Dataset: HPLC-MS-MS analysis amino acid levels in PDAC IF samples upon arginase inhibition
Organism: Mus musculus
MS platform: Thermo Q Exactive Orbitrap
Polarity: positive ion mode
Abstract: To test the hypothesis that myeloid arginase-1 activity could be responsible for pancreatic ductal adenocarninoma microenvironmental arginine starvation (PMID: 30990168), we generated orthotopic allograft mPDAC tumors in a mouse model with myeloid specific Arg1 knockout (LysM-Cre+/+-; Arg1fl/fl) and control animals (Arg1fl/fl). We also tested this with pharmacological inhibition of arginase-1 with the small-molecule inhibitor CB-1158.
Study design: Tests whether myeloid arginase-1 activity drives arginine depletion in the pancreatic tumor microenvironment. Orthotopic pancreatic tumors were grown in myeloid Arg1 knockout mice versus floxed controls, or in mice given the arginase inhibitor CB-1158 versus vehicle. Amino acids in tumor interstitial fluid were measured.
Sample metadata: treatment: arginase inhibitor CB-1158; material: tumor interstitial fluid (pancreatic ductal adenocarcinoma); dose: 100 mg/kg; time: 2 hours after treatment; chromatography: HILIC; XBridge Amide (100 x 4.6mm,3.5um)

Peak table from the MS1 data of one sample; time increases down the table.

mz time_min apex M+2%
188.953 9.27 7.7e5 -
265.111 9.27 5.3e5 -
450.936 9.27 4.3e5 -
472.939 9.27 3.6e5 -
209.051 9.27 3.4e5 -
286.952 9.27 3.2e5 -
180.894 9.27 3.0e5 -
262.898 9.27 2.5e5 -
71.242 9.27 2.4e5 -
494.962 9.27 1.8e5 -
326.905 9.27 1.8e5 -
176.008 9.27 1.7e5 -
299.983 9.27 1.4e5 -
192.039 9.27 1.3e5 -
442.904 9.27 1.2e5 -
386.944 9.27 1.2e5 -
450.957 9.27 1.1e5 -
313.998 9.27 1.1e5 -
243.995 9.27 9.6e4 -
342.930 9.30 5.8e5 -
262.925 9.30 5.1e5 -
98.919 9.30 3.4e5 -
178.925 9.30 2.8e5 -
142.938 9.30 2.7e5 -
200.040 9.30 2.4e5 -
150.013 9.30 1.7e5 -
426.931 9.30 1.6e5 -
146.925 9.30 1.5e5 -
86.909 9.30 1.4e5 -
154.021 9.30 1.4e5 -
434.962 9.32 5.8e5 -
104.997 9.32 4.6e5 -
186.979 9.32 4.4e5 -
424.933 9.32 4.3e5 -
67.248 9.32 4.0e5 -
202.978 9.32 3.5e5 -
284.993 9.32 3.3e5 -
396.985 9.32 3.3e5 -
478.988 9.32 1.8e5 -
291.054 9.32 1.6e5 -
183.083 9.32 1.5e5 -
202.861 9.32 1.1e5 -
373.057 9.32 1.1e5 -
91.742 9.32 9.2e4 -
164.920 9.35 5.3e5 -
146.012 9.35 3.1e5 -
246.923 9.35 3.1e5 -
410.929 9.35 2.0e5 -
328.926 9.35 1.9e5 -
176.029 9.37 2.6e5 -
104.981 9.37 2.2e5 -
105.046 9.37 2.1e5 -
187.023 9.39 5.2e5 -
186.965 9.39 4.7e5 -
187.088 9.39 4.5e5 -
269.046 9.39 4.0e5 -
65.013 9.39 3.5e5 -
206.039 9.39 2.7e5 -
274.990 9.39 1.7e5 -
285.055 9.39 1.6e5 -
180.978 9.39 6.4e4 -
67.248 9.42 5.4e5 -
268.945 9.42 3.7e5 -
186.976 9.42 3.6e5 -
268.970 9.42 2.1e5 -
62.486 9.42 7.7e4 -
269.017 9.44 7.3e5 -
62.982 9.44 4.0e5 -
350.978 9.46 7.7e5 -
381.011 9.46 7.4e5 -
463.014 9.46 5.5e5 -
432.972 9.46 4.7e5 -
432.979 9.46 3.3e5 -
186.962 9.46 3.2e5 -
203.101 9.49 7.2e5 -
120.003 9.49 5.4e5 -
328.953 9.49 5.2e5 -
410.956 9.49 4.9e5 -
164.948 9.49 3.9e5 -
298.024 9.49 3.8e5 -
160.034 9.49 3.2e5 -
121.974 9.49 3.1e5 -
216.022 9.49 2.9e5 -
78.031 9.49 2.8e5 -
380.027 9.49 2.7e5 -
106.039 9.49 2.7e5 -
164.029 9.49 2.6e5 -
419.991 9.49 2.3e5 -
344.928 9.49 2.1e5 -
351.076 9.49 1.4e5 -
138.026 9.49 1.4e5 -
92.110 9.49 1.3e5 -
146.014 9.51 3.2e5 -
284.009 9.51 2.9e5 -
132.003 9.51 2.6e5 -
229.140 9.51 2.0e5 -
350.757 9.51 1.2e5 -
166.048 9.51 7.9e4 -
104.952 9.53 4.0e5 -
268.834 9.53 3.5e5 -
